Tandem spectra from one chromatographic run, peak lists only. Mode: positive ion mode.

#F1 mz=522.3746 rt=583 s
- [519.3381,9999]
- [264.2686,8833]
- [197.0638,6501]
- [485.2397,5000]
- [195.0998,4667]
- [466.9857,4498]
- [113.1278,4166]
- [208.9087,4000]
- [292.1589,4000]
- [364.1565,4000]
- [460.1758,4000]
- [461.3017,4000]
- [395.0934,3833]
- [322.1665,3667]
- [402.7090,3667]
- [450.2227,3667]
- [477.3152,3667]
- [519.2703,3498]

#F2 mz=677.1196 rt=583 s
- [677.1214,9999]
- [674.4613,5553]
- [674.9703,4768]
- [673.9644,3024]
- [675.5121,2953]
- [673.4773,2920]
- [675.5722,2491]
- [227.8068,2242]
- [345.2302,2242]
- [233.1792,2171]
- [675.4724,2171]
- [287.1802,1957]
- [322.2074,1887]
- [325.2170,1851]
- [360.7513,1815]
- [356.7239,1566]
- [674.5877,1566]
- [272.1765,1530]

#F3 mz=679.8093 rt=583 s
- [676.7853,9999]
- [677.4551,8276]
- [677.1259,4553]
- [214.1371,2215]
- [678.1153,1692]
- [99.0800,1631]
- [244.1599,1631]
- [281.1952,1631]
- [302.7062,1631]
- [302.2112,1507]
- [247.8315,1446]
- [554.3709,1415]
- [303.2152,1384]
- [273.2082,1293]
- [416.2594,1200]
- [215.1485,1169]
- [173.0443,1138]
- [272.1792,1138]

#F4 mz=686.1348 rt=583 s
- [686.1329,9999]
- [683.9802,8768]
- [683.4896,7773]
- [683.5358,6001]
- [684.4555,5847]
- [684.4985,4539]
- [682.4792,3924]
- [211.0304,3001]
- [258.9816,2846]
- [257.1706,2770]
- [682.9745,2770]
- [683.4245,2770]
- [401.1983,2616]
- [660.0840,2616]
- [683.0905,2538]
- [280.1789,2461]
- [615.4103,2461]
- [684.1237,2461]

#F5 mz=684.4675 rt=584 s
- [684.4651,9999]
- [682.4738,6149]
- [682.9467,4863]
- [313.1810,4405]
- [630.9840,3762]
- [655.6986,3488]
- [681.7455,3488]
- [302.1542,3394]
- [679.8218,3394]
- [680.9405,3394]
- [402.9891,3304]
- [267.1759,3210]
- [331.2066,3026]
- [190.9413,2845]
- [247.8277,2845]
- [402.2355,2845]
- [673.1204,2845]
- [681.9344,2845]

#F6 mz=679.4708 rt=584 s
- [677.1210,9999]
- [676.7855,8783]
- [677.4545,8315]
- [186.1240,2617]
- [677.7894,2075]
- [496.3416,1290]
- [677.4021,1252]
- [247.8326,1215]
- [676.4561,1159]
- [244.1659,1103]
- [467.3124,1009]
- [677.6356,991]
- [595.8425,897]
- [311.2980,804]
- [676.5105,767]
- [272.1758,710]
- [387.1837,710]
- [676.6359,691]

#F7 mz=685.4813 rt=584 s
- [682.9675,9999]
- [682.4782,8125]
- [683.9752,8125]
- [283.2598,7966]
- [117.0911,7498]
- [215.1245,6405]
- [643.4935,5468]
- [683.5511,5468]
- [234.1694,5313]
- [311.2851,5313]
- [143.0488,5158]
- [296.6776,5158]
- [597.3932,5158]
- [224.2338,4686]
- [663.8030,4686]
- [621.4262,4531]
- [681.7724,4531]
- [343.2237,4376]

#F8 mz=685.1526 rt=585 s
- [683.4839,9999]
- [682.4586,9421]
- [117.0913,8388]
- [403.2398,6897]
- [680.1399,5978]
- [186.1265,5170]
- [305.8710,4137]
- [89.0617,4021]
- [107.0858,3908]
- [525.0053,3908]
- [682.5770,3908]
- [248.1646,3792]
- [118.0951,3448]
- [137.0636,3448]
- [554.8888,3448]
- [613.4759,3219]
- [301.1939,3102]
- [213.1120,2873]

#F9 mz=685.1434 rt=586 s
- [683.4833,9999]
- [403.2401,3672]
- [682.4876,3672]
- [682.9896,3100]
- [551.3478,2912]
- [390.2693,2531]
- [233.1394,2468]
- [247.8277,2468]
- [676.1851,2341]
- [273.1808,2279]
- [344.9100,2152]
- [215.1367,2088]
- [248.1675,1961]
- [193.0829,1898]
- [333.2029,1836]
- [117.0944,1772]
- [172.0924,1709]
- [177.0145,1709]

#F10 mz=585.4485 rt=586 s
- [585.4482,9999]
- [558.0228,1512]
- [124.0903,1203]
- [583.3479,987]
- [280.2651,957]
- [478.9382,926]
- [583.4623,864]
- [344.3107,771]
- [379.1773,771]
- [80.9520,741]
- [457.2299,741]
- [165.0720,710]
- [217.0930,679]
- [283.2686,679]
- [420.1680,679]
- [173.0809,648]
- [213.0328,648]
- [395.1792,648]

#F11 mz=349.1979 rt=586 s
- [247.1169,9999]
- [293.1363,9686]
- [184.8865,7811]
- [347.1650,7811]
- [225.0010,7498]
- [150.1361,6871]
- [303.0434,6871]
- [123.0453,6560]
- [333.2087,6247]
- [204.1893,5937]
- [282.8996,5937]
- [347.1973,5623]

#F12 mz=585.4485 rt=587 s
- [585.4503,9999]
- [156.1062,719]
- [583.3885,527]
- [195.0005,495]
- [235.0934,495]
- [119.0822,463]
- [120.0118,463]
- [312.0682,447]
- [149.1321,415]
- [569.4379,415]
- [165.0554,367]
- [299.0695,367]
- [310.2845,367]
- [209.9127,352]
- [460.0294,352]
- [583.9059,352]
- [225.1011,335]
- [581.1869,335]

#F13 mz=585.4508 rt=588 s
- [585.4551,9999]
- [239.0934,432]
- [583.3644,414]
- [583.2744,361]
- [583.0008,326]
- [179.1039,317]
- [583.4075,317]
- [285.2530,291]
- [418.1451,291]
- [254.9546,282]
- [466.7880,282]
- [189.1646,273]
- [563.5648,273]
- [308.2917,255]
- [335.7037,247]
- [197.0155,238]
- [80.9486,229]
- [418.0816,220]

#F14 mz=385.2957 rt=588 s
- [385.2934,9999]
- [383.2766,2213]
- [137.0567,781]
- [338.3420,759]
- [132.0943,737]
- [329.8022,716]
- [360.9176,694]
- [383.3213,629]
- [323.1147,607]
- [123.0433,542]
- [383.1745,542]
- [366.2181,521]
- [183.0245,456]
- [255.1185,456]
- [341.8797,456]
- [344.2086,412]
- [137.9586,390]
- [330.3659,390]

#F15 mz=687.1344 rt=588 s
- [687.1342,9999]
- [685.4464,1026]
- [683.9756,702]
- [684.4646,688]
- [683.4680,590]
- [295.1585,562]
- [188.1416,520]
- [363.9166,506]
- [246.1150,477]
- [526.1193,477]
- [169.0488,450]
- [332.2069,450]
- [617.3953,450]
- [622.4113,435]
- [247.8305,422]
- [274.2174,422]
- [325.2206,422]
- [483.1959,422]

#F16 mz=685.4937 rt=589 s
- [683.9786,9999]
- [683.4957,7529]
- [497.3276,5193]
- [325.8883,4933]
- [117.0996,4802]
- [363.9146,4546]
- [492.0550,4546]
- [461.1716,4415]
- [670.2742,4415]
- [448.9509,4285]
- [166.1023,4155]
- [496.3295,4155]
- [554.3530,4025]
- [643.2286,4025]
- [682.4648,4025]
- [683.5348,4025]
- [580.9659,3895]
- [678.7712,3895]

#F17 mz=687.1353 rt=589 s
- [687.1371,9999]
- [685.4531,972]
- [684.4657,918]
- [684.9579,751]
- [685.5646,608]
- [305.8694,447]
- [683.4889,394]
- [685.5105,334]
- [683.9692,328]
- [99.0812,280]
- [677.4461,280]
- [387.2339,256]
- [302.7393,250]
- [413.0760,250]
- [615.7106,250]
- [215.1451,238]
- [358.2274,233]
- [685.1557,233]

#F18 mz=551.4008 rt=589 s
- [551.4025,9999]
- [549.3554,3371]
- [549.2794,1899]
- [412.0153,1821]
- [401.1918,1434]
- [97.0714,1318]
- [145.9645,1318]
- [284.1136,1047]
- [278.1109,1008]
- [306.1322,1008]
- [472.9961,1008]
- [186.9878,969]
- [223.0076,969]
- [549.4803,969]
- [307.1444,930]
- [225.1078,892]
- [263.1329,892]
- [343.2491,892]

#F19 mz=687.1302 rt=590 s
- [687.1352,9999]
- [685.4390,1627]
- [684.9664,1096]
- [685.4799,775]
- [683.9764,698]
- [684.4858,609]
- [233.1753,531]
- [685.1411,476]
- [188.9984,454]
- [363.9126,443]
- [679.4644,421]
- [186.1247,388]
- [115.0703,376]
- [253.8459,365]
- [157.1047,354]
- [429.2892,354]
- [603.8320,332]
- [670.4564,332]

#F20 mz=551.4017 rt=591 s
- [551.4041,9999]
- [549.3634,740]
- [549.4792,547]
- [203.0561,490]
- [549.3068,456]
- [534.4349,387]
- [515.4262,364]
- [509.9733,353]
- [484.3528,342]
- [338.0594,330]
- [173.0770,319]
- [290.8109,319]
- [317.0047,319]
- [85.0929,307]
- [267.1596,307]
- [115.0774,296]
- [378.9572,296]
- [396.2021,296]

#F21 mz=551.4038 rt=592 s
- [551.4014,9999]
- [549.3676,549]
- [207.0990,537]
- [229.0726,489]
- [179.0629,465]
- [280.1808,442]
- [307.1876,382]
- [383.2176,370]
- [255.0158,358]
- [383.1718,346]
- [527.4219,310]
- [544.1238,310]
- [265.1317,286]
- [417.2190,286]
- [548.3953,286]
- [271.9648,274]
- [270.7147,263]
- [311.3224,263]

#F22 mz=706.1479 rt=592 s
- [706.1481,9999]
- [703.9934,1797]
- [702.9834,1615]
- [702.5240,1484]
- [704.4908,1094]
- [325.1238,1067]
- [699.4912,989]
- [703.4901,937]
- [627.7702,911]
- [703.7154,911]
- [497.9937,859]
- [704.5243,859]
- [301.1945,833]
- [703.8351,833]
- [247.8285,807]
- [703.7932,807]
- [703.9102,807]
- [273.1852,781]

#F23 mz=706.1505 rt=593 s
- [706.1487,9999]
- [704.4953,4753]
- [702.4848,4270]
- [703.4975,3745]
- [703.0015,2922]
- [703.9884,2545]
- [703.5584,2434]
- [319.1793,1722]
- [157.1223,1686]
- [641.8171,1497]
- [245.0966,1423]
- [389.2550,1386]
- [702.8334,1310]
- [253.1022,1236]
- [682.2169,1236]
- [350.7211,1199]
- [704.1537,1161]
- [251.1266,1049]

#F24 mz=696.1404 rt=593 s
- [696.1348,9999]
- [694.4843,7724]
- [416.3120,4553]
- [693.4980,4553]
- [243.1704,4060]
- [693.9734,3761]
- [190.8992,3365]
- [197.1147,3365]
- [283.1109,3365]
- [561.3517,3365]
- [680.8271,3365]
- [681.1003,3268]
- [233.1797,3168]
- [313.7116,3168]
- [419.3335,3168]
- [601.0728,3168]
- [217.1119,3069]
- [261.1091,2970]

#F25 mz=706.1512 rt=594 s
- [706.1456,9999]
- [703.4778,3351]
- [703.0005,1796]
- [704.5027,1636]
- [117.0883,1207]
- [175.1342,1153]
- [233.1781,1073]
- [244.1627,1046]
- [640.0730,992]
- [244.1384,966]
- [247.1606,938]
- [273.9386,831]
- [506.3279,805]
- [703.1458,805]
- [302.1750,777]
- [343.0013,777]
- [447.2839,777]
- [702.5701,777]

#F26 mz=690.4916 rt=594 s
- [687.1367,9999]
- [687.4669,8876]
- [686.8022,5864]
- [690.4877,2998]
- [687.8122,2182]
- [688.1395,1742]
- [688.4719,1466]
- [108.0863,760]
- [206.1396,684]
- [157.1065,662]
- [377.1259,606]
- [688.9452,551]
- [336.7283,518]
- [452.2654,496]
- [554.4143,463]
- [360.2476,419]
- [387.2535,408]
- [688.3541,397]

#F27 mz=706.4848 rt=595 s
- [706.4857,9999]
- [703.4736,776]
- [639.4767,693]
- [247.8314,682]
- [704.4921,672]
- [704.8225,569]
- [409.2684,455]
- [227.8108,445]
- [649.7750,413]
- [679.4449,403]
- [370.7364,393]
- [704.6695,383]
- [704.0084,362]
- [211.1446,331]
- [614.0807,331]
- [117.0875,320]
- [215.1133,320]
- [379.2298,320]

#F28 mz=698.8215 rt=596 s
- [696.4723,9999]
- [696.1342,8080]
- [696.8044,7406]
- [697.1242,3859]
- [503.9387,1710]
- [80.9484,1632]
- [695.5222,1503]
- [115.0754,1373]
- [696.9839,1269]
- [695.9645,1088]
- [81.0330,1036]
- [190.9069,1010]
- [274.2017,1010]
- [216.1454,907]
- [486.8208,881]
- [680.4629,881]
- [129.0905,855]
- [215.1523,855]

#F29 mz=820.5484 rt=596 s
- [817.5488,9999]
- [820.5602,5947]
- [818.5554,4243]
- [818.0591,3730]
- [817.0511,2946]
- [817.3116,1810]
- [137.0657,1567]
- [816.8935,1108]
- [283.2601,1081]
- [753.5104,1081]
- [783.0654,1027]
- [817.2226,1000]
- [818.8109,1000]
- [816.5423,946]
- [331.2177,919]
- [312.8359,892]
- [433.2600,865]
- [816.7707,838]

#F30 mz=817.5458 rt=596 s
- [817.5477,9999]
- [815.9747,1666]
- [815.8744,1359]
- [205.1018,1282]
- [734.5274,1256]
- [814.0473,1230]
- [125.0770,1128]
- [794.3126,948]
- [569.4330,923]
- [396.3938,897]
- [813.5724,897]
- [442.2244,846]
- [814.5361,846]
- [814.5815,846]
- [815.5778,846]
- [815.6472,846]
- [243.9618,820]
- [648.3594,820]

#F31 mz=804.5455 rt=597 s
- [804.5407,9999]
- [309.2810,2149]
- [802.5723,1715]
- [802.0481,1449]
- [803.0430,1377]
- [800.5289,1280]
- [801.4797,1280]
- [801.0430,1256]
- [750.6136,1135]
- [802.5088,1039]
- [305.8686,1014]
- [437.3405,942]
- [90.0564,918]
- [801.5399,870]
- [802.3423,870]
- [173.0764,845]
- [267.1670,797]
- [801.1021,797]

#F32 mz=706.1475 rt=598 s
- [706.1462,9999]
- [703.4832,1692]
- [702.4927,1325]
- [703.9939,1065]
- [704.4954,817]
- [702.9902,757]
- [215.1425,615]
- [185.1176,450]
- [253.1955,438]
- [247.8262,414]
- [516.2767,414]
- [380.2584,391]
- [523.3256,391]
- [99.0824,367]
- [305.8756,367]
- [702.6430,367]
- [703.3529,367]
- [157.0929,355]

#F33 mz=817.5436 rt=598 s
- [817.5460,9999]
- [815.5693,2001]
- [310.2824,1265]
- [333.1723,1265]
- [612.4062,1235]
- [763.8918,1176]
- [814.6590,1118]
- [813.5660,1088]
- [626.9169,1059]
- [729.9796,1059]
- [483.2769,1000]
- [95.0848,941]
- [215.1450,882]
- [584.2905,882]
- [610.1424,882]
- [123.0457,823]
- [368.1424,823]
- [555.3619,823]

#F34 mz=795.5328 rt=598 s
- [795.5292,9999]
- [792.5305,2440]
- [793.0443,2440]
- [283.2561,1144]
- [309.2736,1058]
- [346.2454,994]
- [551.3751,950]
- [714.2659,864]
- [571.3743,734]
- [765.2971,713]
- [787.6715,713]
- [464.3705,691]
- [532.6920,691]
- [155.1066,669]
- [499.1917,669]
- [538.3483,669]
- [787.5623,648]
- [264.1639,605]

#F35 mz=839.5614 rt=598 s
- [839.5598,9999]
- [836.0634,2915]
- [761.0085,2331]
- [760.5163,2301]
- [837.5624,1993]
- [309.2819,1841]
- [835.5562,1810]
- [837.0808,1717]
- [751.5383,1350]
- [836.9056,1350]
- [296.1330,1319]
- [569.3148,1319]
- [166.1304,1166]
- [536.3637,1104]
- [706.4913,1104]
- [797.5295,1104]
- [836.0069,1104]
- [135.1158,1074]

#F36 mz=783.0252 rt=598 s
- [783.0254,9999]
- [781.5199,1922]
- [493.3365,1250]
- [676.4259,1186]
- [779.0190,1153]
- [313.1977,1089]
- [778.5493,1089]
- [185.1160,994]
- [709.0377,994]
- [108.0861,961]
- [756.9766,929]
- [692.1243,897]
- [480.9251,865]
- [745.5266,865]
- [611.4042,833]
- [613.4621,833]
- [675.4808,833]
- [752.0018,833]

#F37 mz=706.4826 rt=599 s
- [706.4855,9999]
- [703.4913,1257]
- [704.4885,1149]
- [703.9836,1095]
- [175.1354,637]
- [215.1433,548]
- [244.1673,539]
- [389.2812,521]
- [702.9617,476]
- [641.9261,440]
- [262.2039,431]
- [438.3104,413]
- [703.0107,377]
- [117.0871,368]
- [704.7317,359]
- [663.4427,332]
- [207.1287,323]
- [285.8556,323]

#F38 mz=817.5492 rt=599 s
- [817.5467,9999]
- [815.5750,1482]
- [309.2830,1094]
- [738.5013,1027]
- [813.5434,774]
- [694.4833,757]
- [311.2928,707]
- [670.4594,640]
- [764.4764,589]
- [738.7560,572]
- [776.0151,572]
- [735.4773,522]
- [265.1854,505]
- [288.1493,505]
- [331.0635,505]
- [692.0028,505]
- [738.9709,505]
- [574.3288,488]

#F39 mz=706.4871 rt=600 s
- [706.4818,9999]
- [704.4923,1209]
- [703.9829,1182]
- [703.4760,1173]
- [626.4230,424]
- [502.3116,397]
- [704.9382,388]
- [367.2027,352]
- [309.0068,343]
- [206.1355,325]
- [612.4091,316]
- [679.4882,316]
- [224.1632,307]
- [702.7960,307]
- [115.0754,298]
- [379.2057,298]
- [554.8743,298]
- [703.4294,289]

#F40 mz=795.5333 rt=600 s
- [795.5355,9999]
- [793.5662,2614]
- [791.5214,2064]
- [792.0157,1193]
- [554.3780,1124]
- [744.1594,1078]
- [423.7924,1032]
- [127.0329,917]
- [792.0588,917]
- [428.7891,871]
- [493.3398,848]
- [753.5213,848]
- [792.9832,848]
- [88.0529,803]
- [607.4141,780]
- [155.0109,757]
- [641.8566,757]
- [735.5344,757]

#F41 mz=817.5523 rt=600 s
- [817.5488,9999]
- [815.5695,2703]
- [814.5283,1631]
- [814.0467,1398]
- [738.4988,1072]
- [729.4807,1025]
- [657.3429,932]
- [815.6435,885]
- [814.1682,839]
- [780.1418,816]
- [331.1873,793]
- [685.4434,793]
- [151.0910,769]
- [206.1468,746]
- [343.3087,746]
- [728.4995,746]
- [814.6495,746]
- [796.7971,723]

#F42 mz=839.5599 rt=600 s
- [839.5609,9999]
- [173.0788,7221]
- [760.5064,2058]
- [837.5759,1572]
- [837.0743,1165]
- [787.5423,971]
- [173.0542,951]
- [383.2022,912]
- [730.4946,874]
- [796.5248,757]
- [310.2780,738]
- [816.7950,699]
- [838.0159,699]
- [309.2837,660]
- [754.4991,660]
- [554.3657,641]
- [820.4988,641]
- [836.0727,621]

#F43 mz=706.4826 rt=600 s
- [706.4853,9999]
- [703.4819,1727]
- [703.9821,777]
- [704.4877,658]
- [439.2038,558]
- [641.4354,530]
- [641.9311,503]
- [273.1831,439]
- [703.4379,384]
- [666.8499,356]
- [423.3921,329]
- [702.7333,329]
- [309.3058,320]
- [607.3980,320]
- [583.4017,311]
- [702.6708,311]
- [543.4012,302]
- [632.9700,292]

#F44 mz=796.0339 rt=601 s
- [796.0349,9999]
- [792.5357,2095]
- [753.2452,1238]
- [793.5320,1238]
- [794.0330,1023]
- [793.4728,1000]
- [583.8976,928]
- [793.0743,904]
- [273.1640,857]
- [513.0131,833]
- [792.0240,833]
- [753.5509,785]
- [754.0037,762]
- [184.8929,738]
- [333.1901,738]
- [353.3157,714]
- [525.8589,714]
- [567.3789,714]

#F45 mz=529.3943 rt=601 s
- [190.8992,9999]
- [527.3860,8668]
- [193.1070,7777]
- [526.0038,6000]
- [473.2143,5780]
- [324.9405,5335]
- [352.1784,5114]
- [156.9974,4889]
- [375.1944,4889]
- [487.8008,4667]
- [527.2466,4667]
- [261.1316,4446]
- [295.1173,4446]
- [365.0853,4446]
- [468.2740,4446]
- [225.0317,4224]
- [245.0755,4224]
- [280.1600,4224]

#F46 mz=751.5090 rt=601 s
- [751.5107,9999]
- [749.4954,1837]
- [749.0419,1171]
- [749.8239,1024]
- [747.5056,862]
- [748.8122,862]
- [748.0447,845]
- [748.5277,796]
- [217.1038,699]
- [749.5854,651]
- [731.4493,634]
- [747.2324,601]
- [267.1850,553]
- [670.9478,553]
- [685.4277,536]
- [346.2527,520]
- [487.8231,520]
- [523.4810,520]

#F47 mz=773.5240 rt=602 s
- [773.5222,9999]
- [771.5435,1474]
- [110.0696,1103]
- [770.0109,1040]
- [770.5292,823]
- [738.5037,699]
- [771.0552,636]
- [687.2994,543]
- [221.1371,528]
- [435.2929,528]
- [771.4952,466]
- [309.2735,450]
- [570.9890,450]
- [740.0093,450]
- [740.5057,450]
- [469.3633,435]
- [769.5338,435]
- [771.6369,435]

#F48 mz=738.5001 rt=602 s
- [738.5038,9999]
- [736.0257,1709]
- [735.5238,1424]
- [685.4337,1396]
- [735.5895,1282]
- [115.0768,1225]
- [270.2185,1054]
- [438.2906,1054]
- [401.2852,1025]
- [613.9294,1025]
- [365.1757,997]
- [735.4820,969]
- [734.5146,940]
- [117.0902,912]
- [215.1443,883]
- [309.2802,854]
- [591.5000,854]
- [735.0120,854]

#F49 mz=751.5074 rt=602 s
- [751.5083,9999]
- [87.0547,2010]
- [749.5068,1462]
- [309.2818,1426]
- [749.5328,1279]
- [737.2731,878]
- [749.8423,859]
- [496.3537,786]
- [579.5568,749]
- [552.3368,731]
- [532.8533,713]
- [749.0198,713]
- [306.2010,676]
- [668.9943,658]
- [251.0545,640]
- [641.4161,640]
- [719.0178,622]
- [565.4171,603]

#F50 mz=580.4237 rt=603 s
- [580.4225,9999]
- [437.2327,594]
- [490.7663,475]
- [543.3503,475]
- [564.5237,475]
- [158.9611,460]
- [140.9726,430]
- [578.3569,430]
- [320.8713,415]
- [267.0788,386]
- [173.0793,371]
- [343.3148,371]
- [459.3928,371]
- [484.3707,356]
- [577.2158,356]
- [243.1192,327]
- [322.1493,327]
- [361.2240,327]

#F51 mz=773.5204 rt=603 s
- [773.5221,9999]
- [771.5479,1474]
- [771.0321,1051]
- [309.2766,1000]
- [110.0716,898]
- [769.7337,864]
- [715.4812,763]
- [668.6394,644]
- [360.7423,610]
- [678.1946,610]
- [495.2671,593]
- [770.5204,593]
- [109.0682,576]
- [268.2182,525]
- [273.1882,508]
- [287.1441,492]
- [407.7377,492]
- [706.4892,492]

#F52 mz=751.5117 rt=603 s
- [751.5065,9999]
- [749.5180,1717]
- [283.2612,1483]
- [749.4541,1483]
- [87.0560,1338]
- [309.2746,1266]
- [749.8430,1085]
- [749.0410,1012]
- [748.4970,995]
- [664.4652,886]
- [658.2761,778]
- [663.1180,705]
- [493.3276,687]
- [665.4708,687]
- [419.0077,669]
- [495.2647,669]
- [551.3334,669]
- [604.2755,669]

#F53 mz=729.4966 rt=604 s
- [685.4373,9999]
- [686.4389,4724]
- [687.4431,1390]
- [729.4949,1255]
- [726.1724,256]
- [726.0078,229]
- [703.4536,204]
- [688.4539,201]

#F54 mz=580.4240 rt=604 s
- [580.4231,9999]
- [410.1966,481]
- [236.1155,403]
- [286.2788,390]
- [198.9934,364]
- [389.2535,364]
- [576.4155,351]
- [206.9238,312]
- [313.3073,312]
- [418.6830,312]
- [554.9829,286]
- [577.3775,286]
- [169.0503,260]
- [416.2573,260]
- [307.2523,234]
- [183.0963,221]
- [414.3787,221]
- [557.4340,221]

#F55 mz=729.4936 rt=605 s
- [685.4356,9999]
- [686.4401,4233]
- [729.4937,2141]
- [687.4432,1010]
- [725.8323,464]
- [726.1681,317]
- [725.4907,238]
- [309.2807,234]
- [688.4332,213]
- [726.4861,208]

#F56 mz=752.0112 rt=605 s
- [752.0084,9999]
- [749.5052,1669]
- [750.1982,1039]
- [749.8336,930]
- [716.4861,834]
- [309.2780,684]
- [748.5419,615]
- [283.2600,533]
- [726.8467,493]
- [287.1889,465]
- [198.9912,451]
- [702.2471,451]
- [87.0560,438]
- [470.3933,438]
- [641.4419,438]
- [686.4276,438]
- [426.3102,424]
- [717.4927,424]

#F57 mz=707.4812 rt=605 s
- [707.4857,9999]
- [551.3179,2200]
- [495.2649,1034]
- [705.8145,967]
- [705.4655,916]
- [257.1696,867]
- [233.1754,817]
- [314.6580,800]
- [327.0857,783]
- [705.5261,767]
- [439.1943,750]
- [387.2338,733]
- [302.2038,700]
- [705.7815,700]
- [703.5044,683]
- [664.4578,666]
- [704.5902,650]
- [642.4482,633]

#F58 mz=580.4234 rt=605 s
- [580.4231,9999]
- [486.2493,339]
- [269.1436,319]
- [221.1250,309]
- [106.0790,299]
- [115.9602,279]
- [569.3551,279]
- [263.0446,259]
- [172.0632,249]
- [218.1251,249]
- [235.7814,249]
- [295.1200,239]
- [298.2025,239]
- [577.3683,239]
- [311.1408,229]
- [446.7254,229]
- [341.2100,219]
- [393.1960,219]

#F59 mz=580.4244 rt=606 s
- [580.4262,9999]
- [577.4107,414]
- [169.1953,236]
- [280.2914,217]
- [578.9067,210]
- [539.3772,204]
- [256.9823,191]
- [351.2282,191]
- [577.4998,184]
- [85.1080,177]
- [355.1702,177]
- [465.4268,177]
- [166.0935,171]
- [411.0479,171]
- [577.7207,171]
- [449.2309,164]
- [566.5500,158]
- [577.8799,158]

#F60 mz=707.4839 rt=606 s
- [707.4778,9999]
- [495.2708,1623]
- [705.8094,1600]
- [663.4495,1456]
- [439.2193,1241]
- [551.3309,1098]
- [664.4612,1074]
- [701.3138,1027]
- [525.3627,978]
- [704.4954,955]
- [87.0411,931]
- [432.4430,931]
- [704.0064,883]
- [705.4816,883]
- [684.1015,859]
- [248.1675,836]
- [229.1358,812]
- [681.4753,788]

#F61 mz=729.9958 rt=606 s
- [685.4349,9999]
- [686.4356,5366]
- [729.9940,2522]
- [687.4493,1748]
- [726.1820,445]
- [726.5011,417]
- [706.4846,385]
- [727.4945,269]
- [283.2609,260]
- [726.8467,255]
- [703.4416,204]
- [727.0201,204]
- [728.4728,204]

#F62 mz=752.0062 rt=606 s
- [752.0107,9999]
- [749.8455,2200]
- [749.5096,1514]
- [87.0562,1214]
- [748.5140,786]
- [663.4424,729]
- [750.1746,671]
- [283.2598,543]
- [500.8539,543]
- [685.4778,543]
- [708.0032,543]
- [513.0002,514]
- [487.9881,486]
- [705.4586,486]
- [716.4893,486]
- [749.4308,486]
- [175.1328,471]
- [710.4770,471]

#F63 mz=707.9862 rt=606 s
- [706.4858,9999]
- [706.1509,8520]
- [707.9811,4253]
- [704.4985,702]
- [663.4633,537]
- [706.0182,442]
- [607.3972,389]
- [699.4850,389]
- [664.4585,377]
- [706.0605,372]
- [705.4959,354]
- [309.2872,342]
- [704.8376,336]
- [705.5433,336]
- [283.2629,307]
- [601.1026,271]
- [705.0621,271]
- [704.9915,265]

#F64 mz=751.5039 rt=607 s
- [751.5121,9999]
- [749.1622,1144]
- [749.5049,1070]
- [749.8471,904]
- [716.4854,849]
- [685.4380,812]
- [748.4825,793]
- [748.5250,775]
- [707.4951,720]
- [173.0793,701]
- [123.0797,646]
- [565.7253,646]
- [739.0049,627]
- [749.6020,609]
- [87.0575,572]
- [720.0181,572]
- [88.0760,535]
- [309.2806,517]

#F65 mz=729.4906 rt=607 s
- [685.4374,9999]
- [686.4383,4697]
- [729.4966,1987]
- [687.4456,1415]
- [726.1650,643]
- [726.5024,546]
- [725.8333,536]
- [725.4965,448]
- [727.5462,201]

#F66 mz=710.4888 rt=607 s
- [707.4849,9999]
- [707.9871,6401]
- [706.8178,4440]
- [708.4807,3964]
- [707.1500,3896]
- [706.4783,2466]
- [710.4901,2152]
- [663.4521,1103]
- [608.3962,899]
- [706.9853,858]
- [607.3933,845]
- [439.1996,681]
- [664.4567,654]
- [551.3286,640]
- [495.2618,627]
- [707.6356,627]
- [306.2556,599]
- [668.3694,586]

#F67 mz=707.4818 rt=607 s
- [707.4845,9999]
- [215.1452,890]
- [309.2818,746]
- [705.4715,737]
- [663.4598,691]
- [705.0142,683]
- [310.2832,521]
- [705.9741,458]
- [439.2067,440]
- [229.1452,431]
- [273.1931,431]
- [619.4005,422]
- [705.8148,422]
- [705.8805,395]
- [309.2239,377]
- [343.1575,377]
- [691.4520,377]
- [206.1457,359]

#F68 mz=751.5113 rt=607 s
- [751.5086,9999]
- [749.5092,2059]
- [749.0210,1503]
- [749.8426,1065]
- [706.5392,580]
- [86.9255,544]
- [749.6233,485]
- [77.0620,473]
- [740.1392,438]
- [698.1530,414]
- [532.9993,402]
- [307.2506,391]
- [749.1907,379]
- [307.6947,367]
- [706.4836,367]
- [364.2428,355]
- [696.1190,355]
- [742.5871,355]

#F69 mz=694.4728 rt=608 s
- [694.4758,9999]
- [467.3039,2500]
- [175.1293,1781]
- [691.4605,1750]
- [113.0612,1374]
- [692.4677,1312]
- [215.1050,1219]
- [691.9387,1188]
- [637.4560,1156]
- [546.3774,1125]
- [246.8730,1094]
- [326.3182,1063]
- [313.1881,1000]
- [115.0756,906]
- [203.0292,906]
- [325.2181,875]
- [621.7068,875]
- [267.1639,843]

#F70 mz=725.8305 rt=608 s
- [685.4357,9999]
- [686.4482,4231]
- [725.8280,2966]
- [663.4576,1343]
- [723.9888,860]
- [723.5083,831]
- [363.9180,821]
- [687.4374,599]
- [496.2760,551]
- [467.3059,531]
- [694.9761,502]
- [384.1428,493]
- [215.1425,473]
- [383.1377,464]
- [439.2053,464]
- [723.8428,464]
- [495.2650,435]
- [722.4888,415]

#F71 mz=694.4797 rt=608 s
- [694.4762,9999]
- [691.4449,1959]
- [692.4175,1889]
- [309.2832,1719]
- [691.9667,1719]
- [196.1432,1306]
- [247.8281,1168]
- [349.2603,1100]
- [692.5863,1031]
- [443.2730,962]
- [609.4221,962]
- [117.0937,928]
- [347.1062,928]
- [664.4734,928]
- [137.1051,893]
- [206.1321,893]
- [279.1952,893]
- [280.2676,893]

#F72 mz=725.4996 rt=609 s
- [685.4338,9999]
- [725.4913,7568]
- [686.4378,4785]
- [663.4435,1155]
- [723.9965,1022]
- [687.4673,961]
- [723.4814,961]
- [688.4694,859]
- [722.4951,839]
- [267.1732,624]
- [664.4793,511]
- [706.1514,460]
- [722.9776,460]
- [686.0368,440]
- [723.8477,429]
- [383.1370,419]
- [694.9918,419]
- [706.4709,409]

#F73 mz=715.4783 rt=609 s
- [715.4854,9999]
- [309.2693,4388]
- [640.4316,3097]
- [669.9550,2517]
- [713.3157,2388]
- [266.8412,2194]
- [247.1634,2129]
- [272.1839,2129]
- [510.8329,2129]
- [711.1655,2129]
- [713.8162,2129]
- [273.1991,2065]
- [252.2680,1936]
- [503.3209,1936]
- [582.8969,1936]
- [712.5012,1936]
- [123.0461,1871]
- [231.1687,1871]

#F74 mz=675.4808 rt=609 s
- [672.4642,9999]
- [675.4777,6703]
- [672.9585,5439]
- [673.4645,3708]
- [673.9629,3525]
- [85.1028,1106]
- [137.1123,1106]
- [659.2152,1106]
- [295.1224,968]
- [659.5956,876]
- [673.2971,853]
- [198.1279,737]
- [454.9789,691]
- [424.2612,668]
- [180.1844,645]
- [219.0237,622]
- [608.5978,622]
- [641.4583,622]
